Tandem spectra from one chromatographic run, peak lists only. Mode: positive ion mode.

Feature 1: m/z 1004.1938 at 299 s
| m/z | rel. int. |
|---|---|
| 167.0602 | 4 |
| 212.0849 | 22 |
| 230.0967 | 5 |
| 247.0886 | 5 |
| 327.1196 | 18 |
| 328.1235 | 4 |
| 344.1464 | 100 |
| 345.1501 | 17 |
| 509.1677 | 7 |
| 608.2487 | 4 |
| 644.2608 | 6 |
| 856.4152 | 5 |
| 1001.4271 | 6 |
| 1004.1838 | 13 |

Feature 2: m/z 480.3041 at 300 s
| m/z | rel. int. |
|---|---|
| 83.0508 | 12 |
| 95.0522 | 13 |
| 97.0701 | 12 |
| 123.0903 | 8 |
| 130.9730 | 9 |
| 135.0906 | 10 |
| 148.9870 | 8 |
| 167.0016 | 7 |
| 176.9831 | 7 |
| 265.2366 | 9 |
| 307.0624 | 7 |
| 308.2832 | 13 |
| 339.2782 | 100 |
| 340.2800 | 26 |

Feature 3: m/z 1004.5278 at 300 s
| m/z | rel. int. |
|---|---|
| 130.9743 | 5 |
| 150.9846 | 9 |
| 212.0867 | 17 |
| 230.0933 | 4 |
| 247.0873 | 10 |
| 326.1376 | 6 |
| 327.1177 | 17 |
| 328.1199 | 5 |
| 344.1470 | 100 |
| 345.1508 | 17 |
| 362.0952 | 4 |
| 509.1703 | 6 |
| 644.2650 | 5 |
| 1004.5314 | 7 |

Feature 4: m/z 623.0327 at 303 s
| m/z | rel. int. |
|---|---|
| 289.9308 | 6 |
| 331.9438 | 10 |
| 351.9514 | 11 |
| 393.9632 | 24 |
| 413.9703 | 16 |
| 415.9663 | 15 |
| 455.9827 | 19 |
| 457.9785 | 7 |
| 475.9900 | 21 |
| 477.9854 | 39 |
| 540.0038 | 100 |
| 541.0085 | 10 |
| 558.0145 | 31 |
| 623.0312 | 87 |

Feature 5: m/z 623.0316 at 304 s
| m/z | rel. int. |
|---|---|
| 289.9309 | 6 |
| 331.9439 | 12 |
| 351.9519 | 9 |
| 393.9638 | 23 |
| 413.9703 | 15 |
| 415.9666 | 14 |
| 455.9824 | 19 |
| 457.9800 | 6 |
| 475.9899 | 22 |
| 477.9856 | 40 |
| 540.0044 | 100 |
| 541.0059 | 10 |
| 558.0146 | 31 |
| 623.0315 | 88 |

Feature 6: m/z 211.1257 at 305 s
| m/z | rel. int. |
|---|---|
| 70.0297 | 51 |
| 72.0094 | 23 |
| 86.0637 | 32 |
| 98.0285 | 100 |
| 112.0006 | 11 |
| 114.0631 | 36 |
| 138.1017 | 77 |
| 139.1028 | 9 |
| 154.0508 | 83 |
| 155.1304 | 16 |
| 166.1013 | 16 |
| 183.1288 | 47 |
| 194.0955 | 13 |
| 211.1262 | 98 |

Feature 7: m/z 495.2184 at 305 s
| m/z | rel. int. |
|---|---|
| 95.0182 | 3 |
| 105.0035 | 69 |
| 106.0073 | 7 |
| 130.9736 | 4 |
| 154.9917 | 6 |
| 211.0605 | 21 |
| 213.0617 | 3 |
| 373.1744 | 5 |
| 374.1852 | 3 |
| 422.1444 | 3 |
| 439.1519 | 22 |
| 440.1547 | 4 |
| 478.2178 | 6 |
| 495.2157 | 100 |

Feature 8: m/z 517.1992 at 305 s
| m/z | rel. int. |
|---|---|
| 70.0285 | 3 |
| 130.9758 | 2 |
| 184.0531 | 15 |
| 514.3521 | 2 |
| 515.3690 | 6 |
| 517.1974 | 100 |

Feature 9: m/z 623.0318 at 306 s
| m/z | rel. int. |
|---|---|
| 289.9301 | 7 |
| 331.9435 | 12 |
| 351.9497 | 8 |
| 393.9629 | 24 |
| 413.9698 | 16 |
| 415.9662 | 14 |
| 455.9827 | 20 |
| 457.9788 | 6 |
| 475.9899 | 23 |
| 477.9853 | 38 |
| 540.0039 | 100 |
| 541.0053 | 9 |
| 558.0151 | 29 |
| 623.0320 | 88 |

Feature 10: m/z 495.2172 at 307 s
| m/z | rel. int. |
|---|---|
| 105.0033 | 66 |
| 106.0070 | 9 |
| 154.9920 | 11 |
| 166.9996 | 3 |
| 211.0602 | 17 |
| 318.1181 | 3 |
| 339.2833 | 3 |
| 373.1768 | 8 |
| 439.1535 | 14 |
| 440.1568 | 5 |
| 478.2152 | 6 |
| 479.2220 | 3 |
| 493.3112 | 4 |
| 495.2151 | 100 |

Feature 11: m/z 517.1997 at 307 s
| m/z | rel. int. |
|---|---|
| 70.0300 | 3 |
| 104.0777 | 4 |
| 150.9824 | 3 |
| 184.0531 | 9 |
| 213.0361 | 3 |
| 246.9675 | 4 |
| 515.3654 | 12 |
| 517.1974 | 100 |

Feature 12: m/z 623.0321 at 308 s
| m/z | rel. int. |
|---|---|
| 289.9309 | 6 |
| 331.9440 | 13 |
| 351.9512 | 10 |
| 393.9635 | 23 |
| 413.9701 | 15 |
| 415.9666 | 13 |
| 455.9832 | 20 |
| 457.9796 | 7 |
| 475.9899 | 24 |
| 477.9848 | 39 |
| 540.0040 | 100 |
| 541.0078 | 9 |
| 558.0150 | 31 |
| 623.0314 | 82 |

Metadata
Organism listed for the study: Skin microbe isolates
Acquired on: impact HD
Study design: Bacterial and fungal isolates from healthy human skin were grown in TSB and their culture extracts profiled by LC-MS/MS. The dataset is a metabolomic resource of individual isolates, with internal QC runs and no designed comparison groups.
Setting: human skin isolate
Material: culture extract of skin isolate
Extract: SPE HLB, 100% MeOH elution
Medium: TSB
Data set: Human Skin Microbiome Isolates
Accession: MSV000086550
